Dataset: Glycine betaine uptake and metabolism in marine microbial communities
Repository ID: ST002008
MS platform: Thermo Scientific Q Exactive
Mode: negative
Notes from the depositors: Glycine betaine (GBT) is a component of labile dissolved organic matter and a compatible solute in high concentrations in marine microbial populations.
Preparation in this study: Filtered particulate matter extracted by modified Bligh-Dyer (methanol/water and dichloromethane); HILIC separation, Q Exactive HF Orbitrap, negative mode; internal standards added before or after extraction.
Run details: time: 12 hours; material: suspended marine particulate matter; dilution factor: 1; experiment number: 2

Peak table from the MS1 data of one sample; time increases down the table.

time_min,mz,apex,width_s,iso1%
17.65,89.0232,1.3e5,9,-
17.67,227.9371,2.1e5,6,-
17.67,135.0555,1.3e5,9,-
17.67,255.9011,1.0e5,9,-
17.67,203.0932,8.8e4,8,-
17.68,339.9045,1.7e5,55,-
17.68,206.9520,1.5e5,9,-
17.68,235.9043,1.4e5,10,-
17.68,254.9259,8.9e4,8,-
17.70,134.0350,6.5e5,8,-
17.70,105.0447,5.6e5,8,-
17.70,107.0240,5.1e5,7,-
17.70,131.0353,5.0e5,8,-
17.70,133.0510,4.1e5,10,-
17.70,175.0618,3.7e5,9,-
17.70,65.9972,3.6e5,13,-
17.70,123.0553,3.5e5,24,-
17.70,125.0346,3.3e5,6,-
17.70,121.0396,2.5e5,10,-
17.70,111.0189,2.4e5,8,-
17.70,93.0082,2.3e5,17,-
17.70,161.0460,2.1e5,9,-
17.70,114.0185,1.9e5,42,-
17.70,172.0621,1.9e5,9,-
17.70,116.0243,1.7e5,4,-
17.70,96.0080,1.6e5,43,-
17.70,173.0825,1.3e5,11,-
17.70,127.0502,1.2e5,4,-
17.70,190.0729,1.1e5,10,-
17.70,100.0393,8.4e4,10,-
17.71,163.0617,6.2e5,7,-
17.71,121.0509,5.9e5,9,-
17.71,124.0506,2.9e5,6,-
17.71,138.0663,2.5e5,28,-
17.71,227.9334,2.1e5,29,-
17.73,82.0286,5.1e5,12,-
17.73,162.0665,3.0e5,23,-
17.73,149.0460,2.2e5,7,-
17.73,99.0188,2.2e5,19,-
17.73,173.0461,1.9e5,5,-
17.73,216.0889,1.8e5,6,-
17.73,198.0781,1.8e5,17,-
17.73,75.9934,1.7e5,46,-
17.75,150.0664,3.5e5,11,-
17.75,188.9388,1.9e5,104,-
17.75,236.9149,1.5e5,8,-
17.75,312.9019,1.3e5,19,-
17.75,72.0079,1.2e5,14,-
17.75,412.8498,1.1e5,6,-
17.76,105.9348,1.7e5,45,-
17.76,102.0549,1.0e5,14,-
17.78,89.0232,1.2e5,4,-
17.79,196.9353,1.2e5,7,-
17.79,280.8980,1.1e5,11,-
17.82,214.9334,2.0e5,52,-
17.82,182.9548,9.1e4,6,-
17.84,265.9103,1.5e5,10,-
17.86,92.0494,1.4e5,23,-
17.87,213.0735,1.6e5,7,-
17.89,135.9441,4.9e5,157,-
17.90,68.0130,6.4e5,4,-
17.90,122.0349,6.3e5,4,-
17.90,136.0506,6.1e5,5,-
17.90,150.0664,4.2e5,5,-
17.90,61.0269,3.6e5,25,-
17.90,82.0398,3.5e5,9,-
17.90,90.0086,3.4e5,6,-
17.90,110.0348,2.9e5,21,-
17.90,60.9785,2.9e5,9,-
17.90,177.0776,2.9e5,6,-
17.90,189.0775,2.9e5,30,-
17.90,187.0619,2.1e5,9,-
17.90,166.0614,2.0e5,6,-
17.90,97.0396,1.9e5,28,-
17.90,152.0457,1.8e5,24,-
17.90,289.8972,1.7e5,6,-
17.90,134.0714,1.2e5,11,-
17.92,288.8867,2.0e5,28,-
17.92,173.0461,1.6e5,10,-
17.92,166.0535,1.1e5,10,-
17.92,88.0028,1.0e5,9,-
17.94,227.9156,2.9e5,18,-
17.94,120.9712,1.2e5,17,-
17.94,89.0232,1.2e5,7,-
17.98,256.9110,3.1e5,11,-
17.98,125.0346,1.8e5,16,-
17.98,149.0460,1.5e5,7,-
17.98,144.0558,1.3e5,7,-
17.98,161.0460,1.3e5,11,-
17.98,128.0342,9.6e4,11,-
18.00,312.9019,1.4e5,46,-
18.03,286.8889,1.8e5,12,-
18.05,85.0283,1.6e5,18,-
18.05,145.0973,1.3e5,19,-
18.08,175.0619,3.3e5,7,-
18.08,108.0192,2.6e5,18,-
18.08,216.0889,1.8e5,9,-
18.08,92.0494,1.4e5,6,-
18.08,111.0189,1.3e5,13,-
18.09,255.9008,2.1e5,24,-
18.09,60.9735,1.6e5,9,-
18.11,206.9521,1.2e5,11,-
18.12,61.9986,1.8e5,11,-
18.12,314.8815,9.1e4,6,-
18.14,249.9702,1.4e5,64,-
18.16,61.0270,3.7e5,35,-
18.16,72.0079,1.5e5,9,-
18.16,112.9982,1.2e5,5,-
18.16,87.0188,1.0e5,12,-
18.17,203.9284,1.4e5,12,-
18.19,144.0558,2.1e5,14,-
18.19,119.0240,1.7e5,9,-
18.20,112.9845,1.7e5,99,-
18.20,286.8888,1.5e5,27,-
18.20,129.0911,1.4e5,11,-
18.22,166.0535,1.1e5,9,-
18.22,138.0300,9.5e4,9,-
18.24,222.9147,4.7e5,263,-
18.24,61.0048,2.3e5,15,-
18.24,199.1698,9.7e4,10,-
18.25,198.0780,1.4e5,9,-
18.27,134.0350,6.2e5,5,-
18.27,92.0242,6.0e5,6,-
18.27,122.0349,5.9e5,6,-
18.27,120.0556,5.4e5,14,-
18.27,130.0400,4.3e5,7,-
18.27,124.0505,3.5e5,5,-
18.27,186.0779,3.4e5,5,-
18.27,288.8870,2.1e5,8,-
18.27,84.0079,2.1e5,137,-
18.27,146.0714,1.9e5,9,-
18.27,96.0080,1.7e5,20,-
18.27,116.0243,1.4e5,8,-
18.27,166.0615,1.3e5,15,-
18.27,272.9243,9.8e4,5,-
18.28,166.9567,1.4e5,34,-
18.28,280.8978,9.6e4,6,-
18.30,297.8858,2.4e5,58,-
18.30,93.0082,1.7e5,4,-
18.30,88.0028,1.5e5,9,-
18.30,160.0507,1.3e5,10,-
18.31,61.0169,4.6e5,14,-
18.31,105.9348,1.2e5,13,-
18.33,61.9983,2.1e5,9,-
18.33,61.0084,1.8e5,26,-
18.33,72.0079,1.3e5,7,-
18.36,129.0546,9.5e4,7,-
18.38,227.9310,1.6e5,8,-
18.39,98.9657,1.3e5,15,-
18.41,255.9006,1.2e5,8,-
18.43,253.9027,1.8e5,37,-
18.43,235.9044,1.4e5,17,-
18.44,103.9978,1.0e5,11,-
18.44,252.8924,9.6e4,7,-
18.46,92.0494,1.5e5,51,-
18.46,146.0239,9.3e4,8,-
18.47,122.0349,5.6e5,16,-
18.47,107.0433,3.6e5,9,-
18.47,110.0348,3.3e5,12,-
18.47,111.0188,2.0e5,17,-
18.47,172.9762,1.6e5,59,-
18.47,137.0346,1.6e5,10,-
18.47,146.0714,1.5e5,10,-
18.49,189.0776,2.2e5,16,-
18.49,177.0775,1.8e5,28,-
18.49,133.0397,1.7e5,11,-
18.49,198.0780,1.3e5,10,-
18.49,164.0457,1.2e5,7,-
18.49,125.8988,1.1e5,15,-
18.50,152.0457,1.9e5,13,-
18.50,129.0911,1.5e5,11,-
18.50,129.0546,1.1e5,13,-
18.52,227.9351,2.1e5,10,-
18.54,121.0508,4.8e5,8,-
18.54,211.9175,1.4e5,11,-
18.55,90.0086,2.8e5,7,-
18.55,184.0621,1.5e5,23,-
18.55,222.9295,9.5e4,10,-
18.60,236.9146,1.5e5,26,-
18.60,75.9934,1.3e5,10,-
18.62,297.8858,2.4e5,14,-
18.65,60.9783,1.6e5,5,-
18.65,196.9353,1.3e5,6,-
18.66,61.0270,3.2e5,23,-
18.66,173.1037,1.8e5,27,-
18.66,272.9245,1.3e5,9,-
18.68,117.0183,1.6e5,125,-
18.68,294.8769,1.5e5,6,-
18.68,265.9103,1.4e5,8,-
18.68,232.8960,1.2e5,8,-
18.68,339.9046,1.1e5,9,-
18.69,60.9669,3.3e5,36,-
18.69,213.0737,1.7e5,12,-
18.69,342.8792,1.0e5,9,-
18.69,257.9101,9.5e4,9,-
18.71,61.0170,3.7e5,9,-
18.71,98.9657,1.5e5,35,-
18.71,88.0028,1.4e5,17,-
18.71,294.9039,8.6e4,8,-
18.73,235.9044,1.3e5,20,-
18.74,76.9902,2.1e5,12,-
18.76,312.9019,1.6e5,28,-
18.77,286.8885,1.5e5,23,-
18.77,236.9145,1.5e5,13,-
18.79,125.0346,1.6e5,22,-
18.79,412.8495,9.7e4,6,-
18.82,264.8998,1.4e5,16,-
18.85,300.8945,1.1e5,9,-
18.85,166.0615,1.1e5,13,-
18.87,172.0622,1.4e5,6,-
18.87,206.9519,1.0e5,16,-
18.87,178.0612,9.6e4,7,-
18.88,89.0133,1.6e5,7,-
18.88,133.0397,1.4e5,10,-
18.88,166.9567,1.4e5,21,-
18.88,173.0826,1.1e5,5,-
18.88,196.9352,1.0e5,12,-
18.90,60.9566,4.0e5,53,-
18.90,60.9672,3.7e5,7,-
18.90,112.9845,1.4e5,6,-
18.90,87.0187,1.2e5,7,-
18.92,60.9736,1.9e5,14,-
18.92,412.8492,1.3e5,15,-
18.92,166.0535,1.1e5,22,-
18.93,105.9348,2.1e5,13,-
18.93,144.0558,2.0e5,15,-
18.93,227.9157,1.6e5,34,-
18.95,300.8944,1.4e5,8,-
18.95,322.8627,1.3e5,10,-
18.95,265.9102,1.0e5,15,-
18.96,264.8998,2.0e5,5,-
18.96,72.0079,1.5e5,15,-
18.96,129.0547,1.4e5,15,-
18.96,203.9284,1.3e5,14,-
18.99,93.0082,1.4e5,14,-
19.01,131.0353,5.7e5,13,-
19.01,171.0668,4.1e5,4,-
19.01,130.0400,4.0e5,10,-
19.01,157.0511,3.8e5,22,-
19.01,189.0777,2.5e5,12,-
19.01,164.0457,1.5e5,6,-
19.01,75.9934,1.3e5,14,-
19.01,330.8719,1.0e5,9,-
19.03,60.9773,2.1e5,10,-
19.06,115.0390,2.4e5,20,-
19.06,314.8816,1.3e5,9,-
19.06,394.8507,1.2e5,11,-
19.07,236.9148,1.4e5,15,-
19.07,352.8943,9.2e4,8,-
19.09,246.9299,3.9e5,101,-
19.09,132.9833,2.0e5,83,-
19.09,304.9206,1.3e5,26,-
19.12,161.0461,3.0e5,7,-
19.12,202.0731,2.5e5,35,-
19.12,173.0826,1.9e5,13,-
19.12,165.0774,1.4e5,25,-
19.12,110.0431,9.6e4,6,-
19.14,118.0400,3.8e5,13,-
19.15,60.8696,6.4e5,9,-
19.15,171.1383,1.5e5,25,-
19.15,100.0393,1.1e5,10,-
19.17,115.0753,3.2e5,68,-
19.17,61.0055,2.2e5,20,-
19.17,235.9044,1.7e5,23,-
19.17,190.0729,1.3e5,39,-
19.22,309.8935,1.1e5,10,-
19.23,253.9029,1.5e5,8,-
19.25,72.0079,1.4e5,10,-
19.26,121.0508,4.1e5,8,-
19.26,196.9352,1.5e5,14,-
19.28,60.9566,3.7e5,63,-
19.30,60.9669,2.8e5,28,-
19.30,135.0554,1.5e5,5,-
19.30,89.0134,1.3e5,6,-
19.30,108.0385,1.3e5,7,-
19.30,85.0284,1.1e5,8,-
19.31,280.8978,1.6e5,11,-
19.31,144.0558,1.5e5,12,-
19.33,198.0781,1.9e5,30,-
19.33,146.0715,1.8e5,10,-
19.33,190.0730,1.6e5,6,-
19.34,60.8696,6.4e5,10,-
19.34,122.0349,5.5e5,14,-
19.34,107.0240,5.2e5,7,-
19.34,98.0236,4.7e5,95,-
19.34,82.0399,4.6e5,15,-
19.34,186.0780,4.3e5,5,-
19.34,110.0348,3.8e5,10,-
19.34,152.0457,2.7e5,11,-
19.34,111.0189,2.3e5,12,-
19.34,114.0185,2.2e5,21,-
19.34,146.0351,1.9e5,8,-
19.34,123.0189,1.8e5,12,-
19.34,165.0186,1.6e5,10,-
19.34,134.0714,1.6e5,7,-
19.34,191.0569,1.5e5,6,-
19.34,116.0244,1.4e5,11,-
19.34,100.0393,1.3e5,5,-
19.34,129.0547,1.3e5,11,-
19.38,196.9352,1.3e5,18,-
19.38,100.0029,1.3e5,7,-
19.39,105.9348,2.8e5,14,-
19.41,61.0270,3.1e5,42,-
19.41,88.0028,1.7e5,26,-
19.41,239.9231,1.4e5,11,-
19.41,129.0911,1.4e5,14,-
19.41,255.9011,1.3e5,22,-
19.42,116.9334,9.9e4,8,-
19.45,227.9309,2.2e5,36,-
19.45,87.0188,1.5e5,29,-
19.45,412.8499,1.4e5,7,-
19.47,319.8747,1.6e5,9,-
19.47,143.0704,9.3e4,12,-
19.49,286.9228,1.4e5,8,-
19.52,133.0398,2.4e5,10,-
19.52,119.0240,1.7e5,7,-
19.52,138.0299,1.6e5,16,-
19.52,216.0889,1.4e5,11,-
19.52,289.8972,1.4e5,5,-
19.52,94.0287,1.1e5,12,-
19.52,304.9206,1.1e5,20,-
19.55,330.8715,1.7e5,14,-
19.55,264.8999,1.7e5,26,-
19.55,132.9833,1.6e5,22,-
19.55,166.0535,1.0e5,9,-
19.57,166.9567,1.6e5,25,-
19.57,294.9038,1.3e5,13,-
19.57,107.0372,1.3e5,10,-
19.57,80.9156,1.1e5,5,-
19.57,211.9174,1.0e5,11,-
19.60,164.0458,1.5e5,29,-
19.60,347.8593,1.1e5,9,-
19.61,61.0270,3.1e5,13,-
19.66,172.9760,1.4e5,14,-
19.66,412.8492,1.0e5,9,-
19.68,72.0079,1.7e5,27,-
19.68,100.0393,1.5e5,20,-
19.69,92.0242,6.5e5,6,-
19.69,107.0240,5.4e5,4,-
19.69,65.9972,4.7e5,5,-
19.69,110.0348,3.7e5,7,-
19.69,140.0456,2.0e5,6,-
19.69,144.0557,1.5e5,5,-
19.69,135.0303,1.3e5,7,-
19.69,138.0186,1.2e5,15,-
19.69,102.0549,1.1e5,10,-
19.72,346.8774,1.9e5,13,-
19.72,129.0911,1.6e5,108,-
19.74,88.0028,1.6e5,103,-
19.74,292.9059,1.4e5,16,-
19.79,166.0534,1.2e5,6,-
19.80,129.0547,1.3e5,24,-
19.80,348.8710,8.5e4,8,-
19.82,108.0192,6.3e5,4,-
19.82,130.0400,6.2e5,11,-
19.82,189.0776,5.9e5,4,-
19.82,95.0240,5.8e5,4,-
19.82,121.0397,5.6e5,4,-
19.82,110.0348,5.3e5,4,-
19.82,90.0086,5.1e5,4,-
19.82,111.0553,5.0e5,8,-
19.82,133.0510,4.8e5,8,-
19.82,149.0459,4.7e5,4,-
19.82,160.0509,4.6e5,5,-
19.82,162.0665,4.4e5,9,-
19.82,137.0347,4.3e5,4,-
19.82,147.0667,4.2e5,11,-
19.82,65.9972,4.1e5,7,-
19.82,177.0775,3.9e5,14,-
19.82,187.0618,3.7e5,4,-
19.82,99.0188,3.5e5,6,-
19.82,152.0457,3.5e5,10,-
19.82,93.0082,3.4e5,14,-
19.82,202.0731,3.3e5,8,-
19.82,166.0615,3.0e5,8,-
19.82,119.0240,3.0e5,4,-
19.82,140.0456,2.9e5,9,-
19.82,133.0397,2.8e5,14,-
19.82,198.0780,2.8e5,4,-
19.82,123.0189,2.7e5,4,-
19.82,84.0079,2.4e5,23,-
19.82,173.0824,2.2e5,32,-
19.82,146.0715,2.2e5,25,-
19.82,134.0713,2.2e5,9,-
19.82,117.0185,2.0e5,10,-
19.82,190.0729,2.0e5,6,-
19.82,227.9341,2.0e5,42,-
19.82,173.0461,1.9e5,14,-
19.82,139.0503,1.8e5,9,-
19.82,205.0727,1.7e5,7,-
19.83,235.9045,2.2e5,29,-
19.85,87.0188,2.2e5,31,-
19.85,171.1383,1.4e5,23,-
19.85,239.9231,1.0e5,10,-
19.87,118.0079,2.0e5,82,-
19.87,289.8972,1.8e5,23,-
19.87,89.0232,1.2e5,12,-
19.88,127.0503,1.8e5,15,-
19.88,211.9175,1.2e5,10,-
19.90,61.0047,2.4e5,18,-
